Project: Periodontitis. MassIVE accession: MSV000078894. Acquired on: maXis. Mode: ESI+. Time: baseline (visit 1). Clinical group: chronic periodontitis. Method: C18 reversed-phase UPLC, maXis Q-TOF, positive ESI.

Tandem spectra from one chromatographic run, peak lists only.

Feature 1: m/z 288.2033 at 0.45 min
{"mz": [116.0683, 134.9653, 143.1197, 157.1314, 170.9364, 173.1253, 174.8902, 175.1222, 201.1222, 202.1190, 204.1086, 212.1235, 222.8987, 234.9538, 270.0597, 271.0060, 271.1814, 288.2039],
 "rel": [6, 7, 9, 12, 7, 13, 6, 6, 9, 9, 7, 6, 10, 6, 6, 7, 12, 100]}

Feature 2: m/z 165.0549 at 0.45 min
{"mz": [98.9936, 103.0561, 104.0568, 112.0493, 115.9668, 120.0814, 121.0853, 123.0049, 123.0426, 124.9740, 125.9781, 132.0243, 132.9743, 134.9785, 135.9467, 142.9857, 148.9842, 149.0570],
 "rel": [5, 37, 5, 6, 5, 100, 23, 7, 7, 8, 5, 5, 5, 5, 7, 10, 7, 9]}

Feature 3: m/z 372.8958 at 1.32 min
{"mz": [180.9444, 212.9256, 289.8628, 299.9103, 308.9103, 318.8611, 320.8558, 320.8776, 336.8784, 337.8777, 338.8795, 346.8647, 354.8866, 355.8861, 356.8824, 357.8875, 360.8869, 372.8954],
 "rel": [14, 25, 14, 15, 14, 43, 23, 18, 46, 27, 20, 16, 100, 30, 26, 14, 15, 38]}

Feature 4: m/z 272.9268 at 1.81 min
{"mz": [148.0730, 176.9646, 180.9166, 182.9203, 191.9423, 198.9294, 214.9190, 216.9416, 221.9246, 225.8987, 230.9386, 231.9341, 232.9215, 234.9528, 252.9597, 257.9655, 260.9178, 269.9168],
 "rel": [8, 8, 11, 8, 10, 31, 12, 60, 11, 13, 8, 9, 23, 100, 20, 34, 12, 13]}

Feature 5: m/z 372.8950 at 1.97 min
{"mz": [212.9256, 230.9260, 266.8648, 290.8980, 299.9092, 318.8677, 319.8705, 320.8837, 336.8811, 339.8706, 346.8704, 351.3682, 352.8642, 354.8860, 355.8851, 356.8789, 360.8788, 372.8974],
 "rel": [9, 7, 9, 7, 11, 26, 10, 10, 35, 7, 14, 7, 9, 100, 20, 18, 7, 30]}

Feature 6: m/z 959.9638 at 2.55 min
{"mz": [749.7453, 787.7606, 922.0126, 959.9625],
 "rel": [7, 7, 5, 100]}

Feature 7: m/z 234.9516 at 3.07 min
{"mz": [134.9839, 164.9281, 168.9263, 174.9271, 180.9181, 191.9434, 193.9513, 195.9224, 196.9470, 198.9320, 200.9480, 208.9258, 209.9516, 214.9208, 216.9435, 230.9261, 232.9328, 234.9515],
 "rel": [11, 14, 16, 15, 18, 10, 16, 11, 15, 58, 35, 13, 14, 20, 40, 11, 12, 100]}

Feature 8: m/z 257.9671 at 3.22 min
{"mz": [133.9767, 142.9869, 158.9311, 163.9615, 176.9362, 198.9295, 199.9350, 214.9203, 216.9411, 221.9319, 230.9317, 232.9289, 233.9412, 234.9490, 235.9533, 236.9472, 251.9370, 252.9610],
 "rel": [14, 17, 17, 13, 13, 71, 13, 12, 29, 13, 13, 15, 12, 100, 16, 19, 12, 22]}

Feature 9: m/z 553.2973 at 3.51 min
{"mz": [110.0732, 143.1182, 159.0867, 171.1120, 199.1091, 227.1007, 235.1195, 249.1047, 337.1491, 337.6519, 396.1491, 424.1444, 465.2068, 468.2491, 468.7491, 493.2059, 494.2115, 553.2992],
 "rel": [24, 21, 21, 38, 16, 16, 20, 22, 26, 16, 19, 19, 16, 30, 20, 35, 16, 100]}

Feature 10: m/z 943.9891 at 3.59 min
{"mz": [164.8503, 285.1657, 381.1836, 451.0931, 510.0905, 513.2889, 515.6751, 571.7707, 631.7662, 803.6409, 819.5663, 824.7382, 845.0969, 878.9899, 881.4562, 887.8740, 919.3348, 943.9991],
 "rel": [9, 9, 9, 8, 10, 9, 12, 8, 9, 8, 9, 8, 10, 10, 9, 9, 9, 100]}

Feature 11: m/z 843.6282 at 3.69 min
{"mz": [120.0806, 159.0918, 170.0615, 439.3147, 612.4515, 757.9509, 782.0488, 832.1295, 832.3640, 832.8751, 833.1074, 834.1905, 836.3820, 836.6258, 836.8716, 839.1284, 841.4552, 843.6256],
 "rel": [4, 7, 4, 3, 3, 3, 3, 4, 4, 4, 3, 3, 4, 4, 3, 4, 3, 100]}

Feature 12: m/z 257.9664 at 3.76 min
{"mz": [115.9657, 133.9808, 158.9290, 194.9047, 198.9308, 199.9114, 200.9238, 212.9144, 214.9156, 216.9394, 217.9407, 223.9244, 230.9338, 234.9511, 235.9432, 236.9453, 248.9396, 252.9540],
 "rel": [13, 13, 14, 10, 38, 10, 11, 11, 12, 49, 8, 9, 10, 100, 10, 18, 9, 19]}

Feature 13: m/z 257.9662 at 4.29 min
{"mz": [133.9767, 140.9179, 158.9291, 172.9705, 196.9197, 198.9292, 212.9160, 214.9208, 216.9409, 217.9346, 218.9354, 223.9285, 232.9297, 234.9488, 235.9482, 236.9433, 252.9532, 254.9510],
 "rel": [22, 12, 13, 12, 12, 68, 19, 17, 78, 14, 24, 14, 13, 100, 23, 20, 56, 13]}

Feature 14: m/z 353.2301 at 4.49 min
{"mz": [194.9105, 212.9202, 213.9190, 230.9311, 236.9089, 246.8887, 248.9446, 272.8811, 276.9354, 290.9004, 299.9023, 303.8714, 304.3789, 320.2134, 329.8845, 330.8864, 339.3859, 353.2296],
 "rel": [7, 12, 5, 8, 6, 5, 10, 9, 5, 4, 6, 5, 6, 5, 6, 8, 5, 100]}

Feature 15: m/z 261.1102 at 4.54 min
{"mz": [133.9778, 134.9390, 142.9848, 163.9629, 180.9487, 198.9335, 199.9254, 200.9531, 213.9177, 216.9430, 217.9327, 226.9298, 230.9268, 234.9550, 235.9453, 236.9465, 253.9474, 261.1096],
 "rel": [7, 5, 12, 5, 7, 18, 14, 6, 5, 12, 8, 6, 6, 6, 6, 9, 7, 100]}

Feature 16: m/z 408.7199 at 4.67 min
{"mz": [241.9438, 257.1151, 281.1402, 304.1884, 314.0727, 318.8713, 319.9223, 326.6799, 328.8992, 330.1685, 341.2366, 351.8996, 359.2648, 387.8286, 400.7249, 401.2051, 406.7120, 408.7179],
 "rel": [10, 8, 9, 8, 8, 9, 8, 8, 11, 8, 16, 8, 9, 9, 10, 8, 11, 100]}

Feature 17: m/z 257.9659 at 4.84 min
{"mz": [136.9286, 140.9169, 158.9281, 163.9604, 176.9381, 194.9029, 198.9274, 200.9187, 201.9224, 208.9284, 212.9217, 214.9140, 216.9367, 217.9325, 218.9383, 234.9481, 235.9489, 252.9506],
 "rel": [10, 15, 18, 15, 13, 22, 56, 14, 11, 9, 10, 19, 31, 17, 11, 100, 27, 42]}

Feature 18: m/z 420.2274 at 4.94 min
{"mz": [130.0673, 170.0614, 320.8917, 335.1812, 355.6961, 356.1939, 356.8770, 360.8644, 361.1780, 366.8697, 375.1123, 380.9071, 382.8901, 394.2068, 406.8498, 411.7167, 412.2125, 420.2318],
 "rel": [27, 8, 9, 8, 17, 12, 10, 10, 7, 8, 7, 7, 8, 8, 7, 11, 10, 100]}

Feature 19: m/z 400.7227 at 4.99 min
{"mz": [232.0768, 253.1255, 258.1510, 320.9007, 330.3998, 340.6794, 356.1615, 358.8677, 360.8632, 361.3898, 366.2032, 377.2028, 377.9486, 382.8590, 392.2059, 392.7140, 393.6938, 400.7249],
 "rel": [10, 10, 15, 9, 10, 8, 9, 8, 9, 9, 9, 9, 9, 9, 16, 9, 11, 100]}

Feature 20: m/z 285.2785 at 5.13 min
{"mz": [207.0457, 215.8819, 226.9351, 230.9059, 232.9168, 233.8972, 234.9502, 240.9091, 244.9364, 251.9111, 252.9014, 260.9140, 261.9243, 262.9294, 269.9179, 270.2853, 270.9153, 271.9222],
 "rel": [28, 39, 44, 32, 28, 43, 41, 26, 64, 27, 30, 100, 26, 24, 68, 44, 56, 23]}

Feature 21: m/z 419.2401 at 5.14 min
{"mz": [261.9139, 288.3513, 290.8913, 302.8781, 320.8934, 326.8666, 338.8926, 343.3456, 350.8731, 353.8718, 359.8805, 360.8776, 361.3952, 361.8823, 378.8670, 380.8652, 390.8654, 419.2398],
 "rel": [7, 8, 7, 7, 8, 7, 8, 8, 7, 7, 8, 7, 6, 5, 12, 7, 7, 100]}

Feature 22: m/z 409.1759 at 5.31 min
{"mz": [204.9193, 290.9043, 300.8490, 323.2281, 332.8577, 341.2405, 341.8867, 346.8617, 350.8623, 359.2491, 359.8725, 366.3591, 368.8663, 374.8629, 386.9008, 389.8570, 399.3739, 409.1746],
 "rel": [9, 14, 12, 10, 14, 10, 9, 13, 12, 15, 14, 10, 11, 9, 10, 11, 9, 100]}

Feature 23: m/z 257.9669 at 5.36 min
{"mz": [105.0708, 133.0654, 134.0659, 136.9457, 158.9265, 194.9137, 198.9305, 199.9283, 212.9208, 214.9172, 216.9402, 230.9362, 233.8980, 234.9497, 235.9468, 236.9531, 248.9481, 252.9491],
 "rel": [12, 22, 12, 13, 22, 29, 55, 17, 13, 15, 46, 12, 16, 100, 16, 12, 12, 45]}

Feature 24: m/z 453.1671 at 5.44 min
{"mz": [119.0835, 124.9904, 269.9304, 282.2841, 282.9100, 296.8834, 326.8774, 336.8579, 337.9026, 357.8637, 370.8682, 386.8549, 397.8525, 410.8504, 414.8621, 432.8687, 450.8602, 453.1669],
 "rel": [5, 3, 3, 4, 3, 3, 3, 3, 3, 3, 3, 3, 4, 3, 8, 3, 3, 100]}

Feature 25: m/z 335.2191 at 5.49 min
{"mz": [245.8684, 258.8980, 272.8956, 276.9101, 277.9123, 278.9124, 282.8937, 290.9008, 294.9201, 295.9185, 296.9171, 306.9139, 308.9156, 309.9034, 312.9276, 313.9278, 317.9366, 335.2205],
 "rel": [11, 34, 11, 84, 37, 33, 13, 14, 100, 17, 14, 14, 14, 12, 50, 16, 12, 38]}

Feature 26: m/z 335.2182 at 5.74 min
{"mz": [258.8985, 266.8484, 269.9117, 272.8877, 276.9097, 278.9115, 288.9009, 294.9182, 295.9230, 296.9171, 297.8957, 299.9223, 306.9076, 308.9159, 312.9318, 314.9105, 317.9375, 335.2187],
 "rel": [38, 9, 11, 11, 100, 12, 9, 70, 20, 16, 11, 17, 16, 9, 34, 10, 13, 19]}

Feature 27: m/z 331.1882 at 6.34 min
{"mz": [174.9692, 202.9568, 229.1654, 230.9299, 238.9371, 242.8942, 259.1245, 260.9129, 263.8905, 269.9211, 275.0809, 290.8982, 291.8910, 291.9240, 292.8980, 298.8825, 308.9066, 331.1888],
 "rel": [8, 10, 7, 7, 10, 7, 6, 11, 7, 9, 6, 26, 18, 6, 7, 6, 11, 100]}

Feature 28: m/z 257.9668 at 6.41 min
{"mz": [158.9287, 176.9417, 182.9095, 194.9097, 198.9285, 199.9408, 200.9227, 214.9173, 216.9370, 218.9355, 230.9321, 234.9511, 235.9527, 236.9443, 248.9477, 252.9581, 256.2991, 257.9647],
 "rel": [29, 10, 9, 11, 91, 12, 9, 14, 30, 17, 9, 100, 16, 12, 13, 24, 22, 12]}

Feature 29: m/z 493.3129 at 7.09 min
{"mz": [142.0671, 200.1053, 318.8626, 320.9007, 332.8651, 350.7924, 378.8701, 392.8211, 396.8255, 402.8234, 416.1612, 421.2182, 432.8431, 448.8168, 450.8597, 451.2833, 452.4670, 493.3144],
 "rel": [10, 11, 11, 8, 9, 7, 12, 10, 9, 8, 12, 7, 8, 8, 10, 8, 8, 100]}

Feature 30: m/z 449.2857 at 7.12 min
{"mz": [127.0341, 156.0765, 275.8634, 302.8268, 324.8136, 329.8999, 337.1671, 341.2339, 348.8770, 374.8180, 384.8281, 386.8281, 396.8504, 398.8787, 414.8482, 428.8456, 435.8501, 449.2883],
 "rel": [5, 8, 5, 5, 6, 6, 9, 6, 5, 10, 6, 10, 6, 10, 17, 9, 5, 100]}

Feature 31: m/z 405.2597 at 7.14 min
{"mz": [193.9506, 228.0560, 232.9378, 269.9230, 293.1450, 303.8658, 313.9316, 328.3725, 339.2164, 349.8589, 350.8892, 353.8907, 354.8850, 355.8612, 358.1947, 359.2463, 359.8810, 405.2608],
 "rel": [8, 10, 9, 9, 11, 8, 8, 8, 9, 10, 10, 9, 9, 9, 9, 13, 10, 100]}

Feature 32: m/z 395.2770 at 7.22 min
{"mz": [193.9452, 236.8608, 280.8802, 290.9069, 299.9052, 303.8348, 313.8754, 329.8898, 336.8758, 337.8929, 346.8649, 354.8853, 357.2433, 368.8777, 377.8993, 378.9062, 379.9098, 395.2752],
 "rel": [8, 8, 8, 17, 15, 8, 7, 8, 27, 8, 14, 21, 8, 10, 12, 12, 8, 100]}

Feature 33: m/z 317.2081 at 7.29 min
{"mz": [134.9459, 170.9622, 180.9476, 198.9653, 200.9443, 213.8808, 232.9375, 242.9143, 245.8970, 267.9061, 272.9210, 274.8811, 275.8990, 276.2328, 282.9162, 284.9234, 310.2386, 317.2076],
 "rel": [15, 14, 7, 11, 9, 10, 13, 10, 10, 5, 8, 8, 9, 8, 9, 8, 11, 100]}

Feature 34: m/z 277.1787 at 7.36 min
{"mz": [180.9472, 182.9509, 198.9351, 199.9349, 200.9313, 208.9270, 216.9438, 217.9741, 225.8809, 234.9517, 235.9502, 236.9489, 239.9519, 252.9637, 254.9596, 257.9698, 258.9624, 277.1829],
 "rel": [16, 12, 32, 11, 19, 13, 89, 8, 9, 100, 14, 9, 18, 31, 11, 24, 9, 12]}

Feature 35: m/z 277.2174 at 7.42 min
{"mz": [162.9404, 170.9675, 180.9471, 194.9515, 198.9299, 211.9271, 212.9227, 216.9421, 218.9348, 234.9523, 235.9518, 236.9488, 239.9554, 248.9393, 252.9608, 254.9445, 257.9709, 258.9638],
 "rel": [17, 9, 20, 9, 57, 8, 10, 44, 10, 100, 17, 9, 11, 12, 33, 11, 15, 13]}

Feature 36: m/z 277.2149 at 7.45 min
{"mz": [134.9407, 162.9437, 174.9823, 182.9551, 188.9070, 198.9327, 199.9301, 200.9280, 201.9228, 216.9377, 217.9390, 230.9317, 234.9534, 235.9551, 236.9497, 252.9625, 257.9680, 258.9803],
 "rel": [10, 9, 10, 8, 8, 60, 13, 12, 9, 59, 13, 10, 100, 16, 12, 21, 39, 11]}

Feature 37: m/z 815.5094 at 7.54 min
{"mz": [814.3950, 815.5104],
 "rel": [4, 100]}

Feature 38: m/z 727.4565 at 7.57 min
{"mz": [172.1059, 184.0732, 540.1924, 674.6114, 688.7133, 727.4597],
 "rel": [8, 14, 7, 8, 5, 100]}

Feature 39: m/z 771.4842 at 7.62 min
{"mz": [467.7649, 720.6665, 764.4810, 771.4875],
 "rel": [1, 1, 1, 100]}

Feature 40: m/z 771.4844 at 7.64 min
{"mz": [171.0671, 184.0721, 200.1064, 258.1552, 271.1502, 512.7323, 514.3141, 537.7429, 685.4039, 686.4109, 707.7063, 769.7746, 769.9815, 771.4886],
 "rel": [1, 2, 1, 1, 2, 1, 1, 1, 1, 1, 1, 1, 1, 100]}

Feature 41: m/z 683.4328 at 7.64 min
{"mz": [199.0916, 419.8396, 437.5157, 524.7121, 579.7704, 586.7755, 592.2145, 597.2371, 597.3243, 683.4349],
 "rel": [2, 2, 2, 2, 2, 2, 2, 2, 1, 100]}

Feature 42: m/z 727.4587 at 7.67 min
{"mz": [170.0929, 184.0803, 271.1548, 287.1457, 316.2056, 331.1694, 391.1947, 397.4005, 504.4572, 605.2548, 633.7087, 641.3497, 727.4623],
 "rel": [1, 2, 1, 1, 1, 1, 1, 1, 1, 1, 1, 1, 100]}

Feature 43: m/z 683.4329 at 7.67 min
{"mz": [287.1422, 420.2455, 501.7318, 557.2876, 558.2762, 595.4948, 597.3362, 597.5396, 598.3197, 647.9859, 683.4351],
 "rel": [1, 1, 1, 1, 2, 1, 3, 1, 2, 1, 100]}

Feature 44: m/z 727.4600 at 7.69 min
{"mz": [184.0713, 244.1269, 394.8200, 641.3311, 676.7380, 682.6953, 727.4627],
 "rel": [2, 4, 2, 3, 2, 2, 100]}

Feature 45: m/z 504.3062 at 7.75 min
{"mz": [144.0782, 284.8530, 294.3659, 313.2197, 344.6877, 371.4461, 381.1904, 381.2957, 382.1970, 388.7016, 400.3539, 435.8823, 443.7479, 449.7997, 461.2656, 462.2592, 462.8578, 504.2993],
 "rel": [37, 35, 37, 37, 59, 48, 45, 37, 39, 37, 36, 49, 50, 38, 88, 42, 34, 100]}

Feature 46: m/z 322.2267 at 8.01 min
{"mz": [112.0294, 112.9915, 131.0030, 147.1283, 217.1278, 223.0493, 234.9023, 265.1680, 267.1594, 268.1635, 285.1782, 286.1797, 298.9261, 299.7267, 299.9032, 303.1848, 304.1869, 322.2263],
 "rel": [9, 5, 9, 4, 11, 7, 4, 4, 11, 4, 8, 4, 5, 4, 6, 11, 4, 100]}

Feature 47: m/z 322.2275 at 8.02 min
{"mz": [112.0279, 121.0302, 131.0014, 149.0148, 211.2012, 217.1261, 223.0491, 226.1285, 265.1714, 267.1651, 268.1659, 285.1733, 291.0153, 303.1868, 304.1878, 305.1925, 312.1266, 322.2273],
 "rel": [10, 3, 10, 4, 4, 10, 10, 4, 3, 12, 3, 10, 3, 16, 3, 3, 3, 100]}

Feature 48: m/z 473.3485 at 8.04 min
{"mz": [112.0294, 131.0028, 149.0108, 211.2070, 217.1287, 223.0491, 267.1599, 285.1747, 285.2487, 303.1826, 322.2295, 322.7303, 323.2267, 331.2338, 359.2128, 377.2209, 394.8191, 473.3530],
 "rel": [16, 5, 5, 4, 10, 11, 8, 7, 4, 9, 100, 42, 5, 5, 7, 7, 4, 10]}

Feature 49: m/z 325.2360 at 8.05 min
{"mz": [112.0285, 130.9997, 159.9943, 184.0811, 223.0522, 264.9380, 267.1618, 268.1628, 285.1770, 285.2771, 289.1588, 290.9057, 303.1870, 304.1834, 307.1768, 322.7267, 323.2599, 325.2359],
 "rel": [6, 8, 3, 4, 3, 3, 3, 3, 6, 3, 3, 3, 5, 3, 4, 8, 16, 100]}

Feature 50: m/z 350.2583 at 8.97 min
{"mz": [112.0279, 121.0321, 131.0031, 149.0132, 203.1387, 223.0503, 224.0827, 231.1443, 241.2921, 252.9109, 295.1948, 302.8767, 313.2091, 314.2035, 315.2233, 331.2153, 332.2186, 350.2597],
 "rel": [17, 6, 9, 4, 2, 11, 2, 15, 2, 2, 8, 3, 15, 4, 2, 5, 4, 100]}

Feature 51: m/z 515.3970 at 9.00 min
{"mz": [112.0288, 223.0496, 231.1440, 295.1919, 313.2054, 331.2168, 350.2596, 350.7601, 351.2611, 351.7624, 387.2446, 515.3957],
 "rel": [25, 15, 16, 5, 6, 6, 100, 44, 13, 5, 5, 19]}

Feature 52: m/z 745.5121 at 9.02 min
{"mz": [184.0733, 295.1941, 296.1982, 313.2054, 314.2109, 331.2144, 332.2178, 349.2281, 369.2321, 370.2359, 387.2454, 415.2372, 416.2379, 417.2498, 433.2447, 603.5413, 699.4992, 745.5157],
 "rel": [30, 67, 11, 73, 9, 57, 21, 11, 23, 9, 11, 100, 29, 15, 17, 9, 58, 27]}

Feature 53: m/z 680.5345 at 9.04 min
{"mz": [231.1437, 350.2590, 350.7611, 351.2610, 353.2673, 354.2685, 515.3973, 515.8982, 516.3996],
 "rel": [19, 22, 12, 4, 100, 18, 26, 11, 4]}

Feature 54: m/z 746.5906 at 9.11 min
{"mz": [184.0716, 295.1930, 296.1924, 299.1901, 313.2044, 314.2080, 331.2150, 332.2190, 349.2224, 353.2639, 369.2310, 387.2411, 415.2353, 416.2387, 433.2487, 699.5073, 700.5067, 701.5071],
 "rel": [15, 50, 11, 11, 92, 25, 78, 17, 12, 11, 19, 19, 100, 30, 14, 62, 35, 10]}

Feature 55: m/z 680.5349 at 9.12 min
{"mz": [231.1450, 350.2614, 350.7621, 351.2626, 353.2696, 354.2710, 387.2434, 515.3991, 515.9000, 516.4011],
 "rel": [14, 55, 28, 10, 100, 22, 5, 44, 30, 9]}

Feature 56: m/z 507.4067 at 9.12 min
{"mz": [104.0417, 142.0281, 159.0557, 177.0576, 189.0620, 207.0683, 211.0797, 240.2361, 313.2723, 342.2697, 342.7717, 343.2708, 343.7683, 371.2626, 372.2642, 373.2643, 389.2664, 427.2897],
 "rel": [10, 6, 8, 8, 7, 22, 6, 8, 22, 100, 62, 27, 22, 42, 18, 11, 11, 9]}

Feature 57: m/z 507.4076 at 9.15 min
{"mz": [159.0482, 189.0638, 223.1567, 313.2714, 331.2901, 332.2746, 334.2455, 342.2703, 342.7692, 343.2723, 343.7698, 344.2694, 371.2654, 372.2652, 373.2577, 389.2784, 445.3144, 507.4005],
 "rel": [8, 8, 16, 14, 8, 8, 8, 100, 77, 34, 14, 10, 43, 17, 22, 16, 7, 17]}

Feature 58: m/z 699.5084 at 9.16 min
{"mz": [135.0130, 191.0479, 313.2700, 335.2231, 361.2315, 369.2398, 369.7379, 373.2405, 374.2358, 390.2798, 447.2794, 527.3578, 534.3644, 534.8648, 536.3749, 537.8815, 685.5071, 686.5145],
 "rel": [28, 13, 16, 35, 15, 16, 15, 38, 16, 13, 13, 16, 15, 19, 13, 15, 100, 18]}

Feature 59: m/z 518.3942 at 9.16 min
{"mz": [112.0290, 131.0024, 223.0489, 231.1432, 295.1945, 313.2055, 331.2164, 350.2597, 350.7608, 351.2621, 351.7618, 352.2549, 387.2417, 388.2434, 405.2508, 515.3967, 515.8970, 516.4008],
 "rel": [16, 12, 10, 18, 10, 11, 8, 100, 66, 19, 5, 5, 11, 6, 4, 15, 24, 8]}

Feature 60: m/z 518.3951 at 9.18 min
{"mz": [112.0284, 131.0024, 223.0492, 231.1431, 295.1938, 313.2063, 331.2147, 350.2601, 350.7601, 351.2605, 351.7605, 352.2558, 387.2422, 515.3972, 515.8979, 516.3981],
 "rel": [8, 6, 10, 17, 10, 10, 9, 100, 57, 20, 4, 4, 13, 14, 19, 8]}
